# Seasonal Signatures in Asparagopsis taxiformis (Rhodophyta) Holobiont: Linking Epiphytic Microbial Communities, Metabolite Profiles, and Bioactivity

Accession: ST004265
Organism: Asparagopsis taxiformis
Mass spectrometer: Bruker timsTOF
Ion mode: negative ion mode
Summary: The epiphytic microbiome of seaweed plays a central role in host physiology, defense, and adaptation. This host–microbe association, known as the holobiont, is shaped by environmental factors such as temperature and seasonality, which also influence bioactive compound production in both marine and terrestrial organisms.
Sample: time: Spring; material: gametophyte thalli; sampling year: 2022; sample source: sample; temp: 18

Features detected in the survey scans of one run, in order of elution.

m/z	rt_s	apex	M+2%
533.2487	530	2.9e3	-
413.2912	530	2.5e3	-
534.3829	530	1.9e3	-
569.2246	530	1.7e3	-
116.9726	530	1.6e3	-
323.2598	532	3.1e3	-
535.2486	532	2.9e3	-
658.2777	533	3.6e3	-
317.2127	533	2.1e3	-
319.2286	533	1.9e3	-
523.2170	533	1.5e3	-
285.2441	535	4.0e3	-
331.2497	535	2.5e3	-
167.1080	535	1.3e3	-
621.4040	536	3.4e3	-
355.2119	536	2.9e3	-
813.4639	536	2.9e3	-
461.3264	536	2.4e3	-
781.4525	536	2.2e3	-
783.4665	536	2.0e3	-
721.4325	536	1.5e3	-
487.3652	536	1.5e3	-
688.3149	536	1.4e3	-
443.1433	536	1.3e3	-
439.1683	538	2.4e3	-
315.1945	538	1.8e3	-
535.3546	538	1.8e3	-
433.2957	538	1.4e3	-
294.1800	538	1.3e3	-
331.2283	540	2.7e3	-
639.1849	540	2.5e3	-
411.2582	540	2.2e3	-
313.2383	540	2.0e3	-
502.3535	542	2.7e3	-
637.1500	542	2.3e3	-
425.1859	542	2.1e3	-
701.4040	542	1.3e3	-
161.1004	542	1.1e3	-
411.1700	544	3.6e3	-
521.2206	544	1.6e3	-
